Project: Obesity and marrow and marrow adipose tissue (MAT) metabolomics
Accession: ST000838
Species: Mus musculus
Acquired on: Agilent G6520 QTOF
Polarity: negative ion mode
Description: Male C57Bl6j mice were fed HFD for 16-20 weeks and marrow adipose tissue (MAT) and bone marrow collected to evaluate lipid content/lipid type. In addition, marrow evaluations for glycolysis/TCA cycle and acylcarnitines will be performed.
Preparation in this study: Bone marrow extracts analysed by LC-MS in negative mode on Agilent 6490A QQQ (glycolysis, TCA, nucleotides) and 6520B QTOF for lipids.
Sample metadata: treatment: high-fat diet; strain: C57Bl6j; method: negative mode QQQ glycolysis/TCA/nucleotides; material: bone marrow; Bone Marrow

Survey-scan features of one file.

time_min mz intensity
2.36 867.520 1.8e5
2.36 738.514 1.8e5
2.36 869.537 1.7e5
2.36 762.514 1.6e5
2.36 746.517 1.6e5
2.36 823.552 1.4e5
2.36 788.527 1.3e5
2.36 790.542 1.1e5
2.36 698.517 6.3e4
2.36 726.546 5.7e4
2.36 742.541 4.2e4
2.36 873.567 4.2e4
2.36 786.512 4.1e4
2.36 700.530 4.0e4
2.36 776.558 3.8e4
2.36 554.345 2.7e4
2.36 714.512 2.4e4
2.36 736.514 2.2e4
2.36 728.559 2.2e4
2.36 716.525 1.7e4
2.36 760.505 1.5e4
2.36 582.377 1.3e4
2.36 810.521 1.2e4
2.36 826.579 1.0e4
2.36 839.508 8.7e3
2.36 602.346 8.3e3
2.36 712.506 7.0e3
2.36 540.368 6.9e3
2.38 817.509 5.2e5
2.38 795.523 4.0e5
2.38 793.509 2.7e5
2.38 821.537 2.4e5
2.38 771.522 1.7e5
2.38 773.536 1.5e5
2.38 761.578 2.0e4
2.38 815.499 1.8e4
2.39 769.508 8.5e4
2.43 241.084 2.2e4
2.43 489.280 1.5e4
2.43 134.048 6.7e3
2.48 473.288 1.2e4
2.49 421.229 6.4e5
2.49 747.521 1.8e5
2.49 465.309 1.3e5
2.49 745.506 4.5e4
2.49 381.235 3.9e4
2.49 425.259 1.8e4
2.49 469.288 8.8e3
2.51 337.207 6.8e4
2.51 721.504 1.1e4
2.51 307.196 9.2e3
2.51 719.490 7.5e3
2.53 464.316 5.6e4
2.53 528.312 2.5e4
2.54 293.181 2.1e5
2.54 480.311 1.5e5
2.54 524.280 8.3e4
2.54 353.203 7.1e4
2.54 462.301 2.8e4
2.54 397.228 2.3e4
2.54 526.294 2.0e4
2.54 441.253 8.0e3
2.56 309.176 1.5e5
2.56 478.296 1.1e5
2.56 436.285 9.1e4
2.56 460.287 6.6e3
2.58 339.202 3.3e5
2.58 500.281 2.3e5
2.58 281.038 4.0e4
2.58 438.298 1.3e4
2.58 583.272 9.5e3
2.59 279.040 1.1e5
2.59 452.280 1.0e5
2.59 243.063 7.2e4
2.59 476.280 5.6e4
2.59 367.358 2.4e4
2.61 265.149 2.9e5
2.61 390.269 2.7e4
2.61 509.220 8.3e3
2.63 325.186 8.3e5
2.63 365.344 7.1e4
2.63 569.256 2.4e4
2.64 363.328 3.2e4
2.64 388.255 2.3e4
2.64 387.327 1.2e4
2.66 311.170 7.6e5
2.68 555.240 2.8e4
2.68 362.238 2.1e4
2.68 386.245 1.0e4
2.68 370.279 6.4e3
2.69 359.297 8.0e4
2.69 311.295 7.0e4
2.69 337.312 3.3e4
2.69 361.310 9.8e3
2.71 885.553 2.4e5
2.71 297.154 1.8e5
2.71 335.297 3.3e4
2.71 357.281 3.1e4
2.73 883.537 4.7e4
2.73 355.267 2.0e4
2.73 541.225 1.0e4
2.73 368.262 7.3e3
2.74 334.282 1.1e4
2.74 869.556 1.1e4
2.76 309.281 2.2e5
2.76 333.278 5.0e4
2.76 323.170 8.2e3
2.76 881.522 6.5e3
2.78 331.266 5.9e5
2.78 857.521 4.4e4
2.78 861.551 2.5e4
2.78 342.248 6.4e3
2.79 327.235 7.5e5
2.79 329.249 2.6e5
2.79 859.535 3.2e4
2.79 367.241 9.6e3
2.79 372.260 8.4e3
2.81 283.265 4.4e6
2.81 307.265 3.3e5
2.81 168.990 2.4e4
2.81 365.218 1.2e4
2.82 295.265 2.8e4
2.82 299.260 2.4e4
2.82 363.213 2.4e4
2.82 835.535 8.9e3
2.84 305.249 3.2e5
2.84 833.521 1.5e4
2.84 309.157 7.3e3
2.86 303.234 2.0e6
2.86 280.046 1.4e4
2.86 321.230 6.8e3
2.87 281.250 7.5e6
2.87 269.249 1.2e5
2.87 339.211 2.8e4
2.89 559.306 4.8e4
2.91 511.304 3.3e4
2.91 557.289 3.0e4
2.91 301.219 2.6e4
2.91 605.408 1.4e4
2.91 535.305 9.3e3
2.92 279.234 4.1e6
2.92 271.230 4.9e4
2.94 255.234 8.3e6
2.94 267.234 6.8e4
2.94 555.275 6.4e4
2.96 277.218 2.4e5
2.96 509.290 1.7e5
2.96 531.275 1.2e5
2.96 248.973 4.8e4
2.96 351.223 1.7e4
2.97 385.242 6.5e3
2.99 253.218 1.6e6
2.99 347.260 8.5e4
2.99 483.275 3.1e4
2.99 349.274 1.9e4
3.01 343.229 2.2e5
3.01 507.275 9.2e4
3.01 345.244 8.6e4
3.01 241.218 7.8e4
3.01 249.186 2.1e4
3.01 379.206 1.9e4
3.01 381.216 1.4e4
3.01 383.235 1.3e4
3.02 251.202 5.6e4
3.02 341.213 1.3e4
3.02 239.202 8.4e3
3.04 323.259 3.2e4
3.06 319.230 9.8e5
3.06 227.202 4.5e5
3.06 321.244 2.0e5
3.06 355.206 6.0e4
3.06 357.211 3.1e4
3.06 358.221 7.6e3
3.06 363.254 7.2e3
3.07 225.187 9.0e4
3.07 317.213 2.6e4
3.07 278.056 1.3e4
3.09 223.171 1.9e4
3.11 213.186 1.2e4
3.11 243.198 7.1e3
3.14 297.243 3.2e4
3.14 242.079 2.7e4
3.14 258.064 8.6e3
3.16 295.229 3.7e5
3.16 131.090 2.3e4
3.16 547.270 9.5e3
3.16 157.037 7.0e3
3.17 199.171 6.1e4
3.17 331.207 2.5e4
3.17 256.061 1.9e4
3.22 197.155 8.2e3
3.24 130.088 3.2e5
3.24 359.224 4.2e4
3.24 215.034 1.1e4
3.24 375.218 7.1e3
3.27 361.238 1.2e4
3.29 311.223 1.5e4
3.32 838.561 1.9e4
3.32 854.500 9.2e3
3.34 834.531 8.2e4
